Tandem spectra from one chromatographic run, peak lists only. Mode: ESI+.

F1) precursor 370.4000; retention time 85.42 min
195.110 | 12
254.240 | 12
266.239 | 8
285.126 | 25
286.303 | 14
288.265 | 9
289.185 | 16
292.175 | 10
309.327 | 8
312.213 | 13
313.329 | 10
323.804 | 7
329.154 | 27
353.387 | 100

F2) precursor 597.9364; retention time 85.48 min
441.539 | 15
513.118 | 41
526.305 | 11
537.872 | 91
538.701 | 43
539.735 | 21
540.751 | 18
554.562 | 17
562.409 | 30
579.605 | 100
580.634 | 92
581.608 | 42
588.591 | 11
589.563 | 11

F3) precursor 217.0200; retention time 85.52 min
71.101 | 3
117.133 | 4
133.093 | 3
137.163 | 2
142.906 | 2
147.119 | 13
155.173 | 10
157.058 | 100
158.176 | 37
172.053 | 3
173.216 | 24
176.121 | 26
200.214 | 13
212.852 | 3

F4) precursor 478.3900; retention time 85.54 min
95.085 | 3
102.128 | 6
109.101 | 2
167.992 | 3
263.900 | 4
281.912 | 2
304.903 | 16
322.915 | 33
360.838 | 31
418.856 | 14
419.852 | 100
436.857 | 2
437.859 | 2

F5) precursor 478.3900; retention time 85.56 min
366.329 | 10
393.465 | 29
394.252 | 19
419.505 | 34
420.505 | 12
421.370 | 24
422.460 | 15
433.516 | 16
435.273 | 13
436.822 | 10
443.451 | 13
459.689 | 21
460.547 | 100
461.507 | 79

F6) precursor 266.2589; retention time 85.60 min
167.205 | 55
167.994 | 7
170.140 | 2
180.224 | 100
181.094 | 8
207.056 | 3
208.226 | 14
209.250 | 81
210.188 | 5
224.192 | 2
248.298 | 24
249.213 | 9

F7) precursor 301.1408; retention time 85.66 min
140.165 | 100
140.989 | 19
163.123 | 15
169.013 | 28
179.163 | 26
182.176 | 13
195.114 | 10
211.218 | 13
215.268 | 54
216.202 | 20
243.854 | 9
245.246 | 56
263.139 | 10
285.322 | 12

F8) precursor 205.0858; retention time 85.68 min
83.090 | 5
104.136 | 3
147.090 | 5
149.145 | 100
150.036 | 8
161.168 | 15
163.048 | 71
164.044 | 15
169.201 | 3
170.916 | 6
176.876 | 4
187.176 | 42
188.115 | 13
188.949 | 8

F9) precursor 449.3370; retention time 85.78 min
263.235 | 4
291.358 | 6
331.395 | 6
351.413 | 5
364.342 | 5
389.452 | 24
390.400 | 8
403.497 | 7
405.498 | 6
407.381 | 6
431.463 | 100
432.373 | 28
433.233 | 12
440.972 | 7

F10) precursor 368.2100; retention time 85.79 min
86.104 | 34
103.072 | 9
173.198 | 9
180.170 | 13
251.293 | 10
253.154 | 13
268.322 | 9
283.283 | 14
297.326 | 12
309.266 | 10
324.276 | 23
327.322 | 17
338.651 | 12
351.421 | 100

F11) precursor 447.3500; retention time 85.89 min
141.178 | 64
142.061 | 6
149.143 | 12
235.236 | 8
289.160 | 100
307.310 | 33
387.270 | 29
388.392 | 11
389.381 | 11
404.308 | 6
411.367 | 10
429.324 | 49
430.443 | 14
431.224 | 49

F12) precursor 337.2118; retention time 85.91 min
179.135 | 10
225.267 | 10
238.297 | 16
249.306 | 10
253.136 | 9
261.295 | 9
277.337 | 31
278.277 | 9
279.301 | 20
294.347 | 12
295.359 | 9
309.314 | 10
319.341 | 100
320.344 | 23

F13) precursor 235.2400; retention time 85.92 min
118.901 | 6
122.001 | 3
132.100 | 31
134.000 | 3
147.182 | 6
157.164 | 3
159.967 | 2
172.957 | 5
174.188 | 9
175.191 | 58
180.182 | 4
193.170 | 100
194.039 | 13
207.242 | 7

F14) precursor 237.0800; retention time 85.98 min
116.968 | 36
134.978 | 4
195.036 | 100
237.083 | 12

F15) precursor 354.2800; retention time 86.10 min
103.100 | 100
118.140 | 41
175.116 | 60
175.948 | 2
294.349 | 2
336.296 | 12
337.293 | 32

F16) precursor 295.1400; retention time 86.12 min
95.126 | 2
178.181 | 6
179.064 | 4
196.248 | 30
207.255 | 7
235.287 | 10
237.278 | 7
238.298 | 100
239.197 | 6
250.257 | 2
252.962 | 15
267.256 | 3
277.319 | 70
278.316 | 42

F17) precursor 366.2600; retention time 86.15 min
154.963 | 9
184.235 | 10
250.258 | 10
282.288 | 8
284.806 | 7
294.330 | 11
306.362 | 32
307.270 | 23
309.324 | 8
322.375 | 14
326.678 | 6
328.369 | 7
348.393 | 100
349.376 | 58

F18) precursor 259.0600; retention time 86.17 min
113.112 | 5
126.123 | 4
162.201 | 100
162.855 | 6
173.089 | 7
185.171 | 59
199.222 | 47
200.236 | 36
201.128 | 5
202.164 | 21
215.224 | 6
216.241 | 9
230.240 | 10
240.264 | 26

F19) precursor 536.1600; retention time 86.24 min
149.045 | 51
167.055 | 20
221.084 | 10
223.063 | 11
281.051 | 55
299.061 | 100
320.919 | 15
322.915 | 7
344.976 | 23
358.843 | 13
359.028 | 15
415.036 | 39
417.857 | 46
476.870 | 34

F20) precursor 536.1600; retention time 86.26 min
281.160 | 20
476.097 | 3
477.112 | 3
503.286 | 34
517.626 | 5
519.250 | 100
527.450 | 2

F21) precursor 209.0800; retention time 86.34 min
149.066 | 85
151.134 | 10
166.189 | 5
167.082 | 43
167.989 | 8
191.166 | 100

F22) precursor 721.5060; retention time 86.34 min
94.917 | 2
143.154 | 2
151.950 | 2
184.073 | 100
185.077 | 6
225.978 | 2
469.193 | 5
514.604 | 2
579.154 | 2
587.506 | 2
595.331 | 4
597.477 | 3

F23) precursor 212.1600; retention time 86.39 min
97.064 | 17
98.136 | 7
112.075 | 7
113.114 | 34
114.036 | 15
140.165 | 67
141.057 | 19
152.107 | 41
154.174 | 95
155.159 | 100
156.139 | 7
166.100 | 7
167.207 | 11
170.200 | 17

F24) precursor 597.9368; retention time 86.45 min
413.168 | 13
470.451 | 14
482.706 | 11
509.578 | 12
537.392 | 34
538.268 | 56
539.492 | 14
540.601 | 19
553.967 | 13
579.546 | 54
580.614 | 100
581.719 | 47
589.152 | 13
590.092 | 13

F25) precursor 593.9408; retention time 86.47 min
295.327 | 13
327.323 | 11
328.315 | 8
509.380 | 8
533.796 | 38
534.505 | 12
536.474 | 9
548.797 | 8
557.762 | 9
575.723 | 47
576.742 | 100
577.473 | 36
585.283 | 25
586.166 | 9

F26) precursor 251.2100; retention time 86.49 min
124.151 | 14
154.175 | 100
175.217 | 5
178.186 | 3
179.202 | 19
180.199 | 7
191.202 | 14
194.209 | 24
205.242 | 5
209.160 | 6
215.259 | 4
233.237 | 29
234.230 | 15

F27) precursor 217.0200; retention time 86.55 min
61.041 | 3
131.172 | 4
137.879 | 3
140.057 | 6
141.176 | 5
142.078 | 9
144.153 | 4
155.081 | 27
160.209 | 8
161.020 | 10
176.175 | 31
199.253 | 100
200.922 | 4

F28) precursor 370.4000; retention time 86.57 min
268.337 | 16
274.340 | 14
282.180 | 26
285.169 | 61
310.169 | 100
311.312 | 42
312.273 | 66
313.262 | 15
326.326 | 35
327.221 | 23
328.258 | 45
329.126 | 42
335.367 | 16
353.344 | 91

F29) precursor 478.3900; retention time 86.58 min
102.128 | 8
107.967 | 3
109.101 | 3
167.994 | 3
263.901 | 4
304.904 | 14
322.914 | 33
360.838 | 26
418.856 | 9
419.852 | 100
437.861 | 3

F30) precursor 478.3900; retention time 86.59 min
361.059 | 10
393.355 | 14
394.113 | 21
417.764 | 12
418.423 | 35
419.467 | 17
420.443 | 26
421.376 | 13
422.405 | 8
433.434 | 22
443.510 | 13
459.870 | 26
460.531 | 100
461.388 | 57

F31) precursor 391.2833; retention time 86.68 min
113.152 | 35
149.094 | 100
167.102 | 22
261.205 | 15
279.217 | 99
279.869 | 11

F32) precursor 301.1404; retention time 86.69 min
120.958 | 18
133.130 | 10
171.212 | 18
179.068 | 29
202.200 | 13
203.161 | 27
211.142 | 11
219.166 | 14
241.278 | 59
244.288 | 30
245.283 | 51
258.189 | 29
283.271 | 100
284.213 | 46

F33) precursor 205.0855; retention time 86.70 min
119.867 | 7
121.164 | 9
122.927 | 4
131.158 | 4
139.095 | 4
146.135 | 15
146.957 | 4
149.090 | 100
161.039 | 15
163.141 | 95
187.174 | 21
188.105 | 17

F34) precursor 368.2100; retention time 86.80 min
132.167 | 100
132.842 | 6
283.347 | 3
310.339 | 2
350.394 | 19

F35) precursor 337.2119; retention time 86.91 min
107.867 | 26
109.105 | 32
179.143 | 52
207.016 | 29
219.218 | 28
225.197 | 36
253.235 | 27
254.305 | 27
262.313 | 45
278.248 | 41
279.341 | 100
296.109 | 32
317.359 | 29
318.763 | 37

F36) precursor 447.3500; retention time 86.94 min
99.122 | 17
141.142 | 71
167.169 | 3
286.742 | 4
289.237 | 100
307.345 | 29
363.205 | 4
365.393 | 3
387.447 | 8
389.264 | 7
403.266 | 4
429.497 | 30
430.391 | 11
431.331 | 33

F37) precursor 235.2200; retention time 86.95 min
132.167 | 25
132.980 | 3
152.120 | 8
157.163 | 4
172.991 | 3
174.207 | 5
178.217 | 100
178.943 | 11
193.123 | 48
193.957 | 6
217.274 | 48
218.208 | 17
218.870 | 4

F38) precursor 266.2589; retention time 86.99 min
113.119 | 7
126.159 | 6
138.164 | 3
140.085 | 20
140.950 | 6
151.151 | 15
167.187 | 73
168.204 | 5
194.210 | 68
206.193 | 10
208.262 | 19
209.236 | 100
210.130 | 4
224.233 | 9

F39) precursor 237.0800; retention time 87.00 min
116.968 | 36
134.979 | 4
195.036 | 100
237.083 | 12

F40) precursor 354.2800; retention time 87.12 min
103.123 | 100
175.155 | 53
337.385 | 29

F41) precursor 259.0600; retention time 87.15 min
156.126 | 5
162.140 | 85
163.093 | 10
175.221 | 6
185.176 | 100
199.163 | 56
200.198 | 26
201.206 | 15
202.244 | 26
217.274 | 30
229.199 | 37
240.254 | 16
241.161 | 88
242.213 | 22

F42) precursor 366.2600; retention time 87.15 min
154.120 | 100
212.235 | 22
268.300 | 28
281.115 | 24
348.210 | 22
348.310 | 24

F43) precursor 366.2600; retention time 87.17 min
181.200 | 9
225.257 | 11
267.166 | 10
278.277 | 13
280.205 | 10
281.249 | 29
284.246 | 9
294.366 | 14
306.335 | 33
308.308 | 18
309.237 | 18
348.430 | 100
349.421 | 77
358.301 | 9

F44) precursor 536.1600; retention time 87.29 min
149.045 | 52
167.055 | 18
221.084 | 10
223.063 | 10
281.051 | 50
299.062 | 100
320.919 | 13
344.976 | 25
358.844 | 10
359.028 | 15
415.036 | 34
417.857 | 41
451.862 | 6
476.870 | 29

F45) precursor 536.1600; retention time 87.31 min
281.171 | 23
476.006 | 3
477.081 | 3
502.413 | 2
503.286 | 32
517.664 | 5
519.271 | 100

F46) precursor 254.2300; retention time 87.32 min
114.118 | 4
138.156 | 41
139.165 | 21
141.170 | 7
152.183 | 16
168.178 | 3
169.183 | 3
194.249 | 16
197.239 | 54
211.211 | 7
212.248 | 11
235.288 | 32
236.296 | 100
237.272 | 46

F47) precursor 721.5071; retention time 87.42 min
184.230 | 51
595.628 | 62
597.838 | 42
603.627 | 24
623.894 | 21
636.677 | 56
647.668 | 21
661.602 | 41
662.405 | 25
663.528 | 24
678.869 | 27
703.008 | 79
703.880 | 100
704.721 | 53

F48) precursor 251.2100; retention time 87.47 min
108.146 | 13
110.053 | 6
118.120 | 6
125.000 | 10
135.178 | 12
137.173 | 17
165.189 | 7
166.019 | 12
175.176 | 30
180.234 | 50
181.218 | 9
191.180 | 100
216.227 | 6

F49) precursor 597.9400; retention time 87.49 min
341.300 | 12
371.381 | 16
441.536 | 11
513.431 | 30
537.685 | 25
538.561 | 30
540.417 | 14
552.732 | 12
553.554 | 15
561.674 | 13
562.570 | 12
579.630 | 81
580.600 | 79
581.597 | 100

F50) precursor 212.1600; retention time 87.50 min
93.954 | 4
97.952 | 2
123.127 | 4
126.161 | 57
127.049 | 6
137.069 | 7
138.181 | 3
140.162 | 100
140.867 | 41
143.176 | 2
156.003 | 6
171.024 | 7
185.146 | 4
195.217 | 27

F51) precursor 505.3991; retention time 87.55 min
174.198 | 11
281.345 | 22
283.274 | 29
365.430 | 18
387.474 | 14
420.266 | 41
421.253 | 19
445.368 | 52
447.229 | 70
448.450 | 19
461.436 | 23
463.229 | 44
488.924 | 30
496.997 | 100

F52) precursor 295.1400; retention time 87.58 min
85.028 | 17
123.093 | 19
141.137 | 15
152.193 | 11
156.087 | 11
192.221 | 19
207.059 | 12
209.232 | 16
225.198 | 15
237.151 | 100
251.306 | 22
267.314 | 41
278.998 | 19
280.043 | 22

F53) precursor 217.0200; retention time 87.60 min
111.113 | 6
113.027 | 5
114.134 | 23
127.124 | 5
155.124 | 16
157.199 | 100
158.049 | 30
173.158 | 18
174.091 | 16
175.217 | 27
176.039 | 27
184.214 | 8
199.223 | 62
200.160 | 21

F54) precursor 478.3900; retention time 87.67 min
361.281 | 10
377.308 | 11
393.111 | 29
394.179 | 16
415.319 | 11
418.247 | 29
419.243 | 40
420.253 | 25
421.178 | 10
436.332 | 12
441.965 | 10
460.474 | 100
461.398 | 70
470.134 | 14

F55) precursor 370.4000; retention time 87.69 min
134.135 | 12
195.180 | 13
225.067 | 12
254.272 | 15
282.291 | 14
285.098 | 40
286.090 | 15
289.191 | 11
310.340 | 40
311.332 | 12
312.333 | 25
313.283 | 20
329.136 | 35
353.415 | 100

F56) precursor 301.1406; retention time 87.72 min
154.968 | 15
177.172 | 14
200.229 | 14
201.236 | 11
202.016 | 13
219.779 | 8
244.238 | 34
245.293 | 49
248.231 | 14
254.253 | 22
259.317 | 13
271.857 | 8
283.282 | 100
284.307 | 32

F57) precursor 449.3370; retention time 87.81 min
95.086 | 94
97.101 | 75
106.907 | 59
123.116 | 100
130.131 | 47
179.027 | 98
227.046 | 59
297.187 | 50
350.212 | 51
371.107 | 54

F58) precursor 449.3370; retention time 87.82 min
151.146 | 7
290.118 | 10
291.316 | 9
308.339 | 7
319.164 | 8
364.275 | 13
365.229 | 9
389.465 | 23
391.397 | 23
403.494 | 12
407.429 | 7
431.495 | 100
432.443 | 20
433.240 | 13

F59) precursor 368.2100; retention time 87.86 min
86.115 | 3
132.158 | 100
308.334 | 5
310.274 | 3
350.388 | 18
351.378 | 9

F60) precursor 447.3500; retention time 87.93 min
92.096 | 6
106.912 | 11
107.026 | 7
109.101 | 8
133.983 | 7
149.023 | 100
158.058 | 7
166.057 | 6
235.141 | 21
308.027 | 7
346.175 | 7
361.023 | 25
373.082 | 8
388.253 | 6

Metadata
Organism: Homo sapiens
Instrument: LTQ Orbitrap Velos
Treatment: mock infection
Time: 24 h
Method: lipidomics LC-MS/MS positive mode, HSS T3 column, LTQ Orbitrap Velos
Material: primary human airway epithelial cells
Project: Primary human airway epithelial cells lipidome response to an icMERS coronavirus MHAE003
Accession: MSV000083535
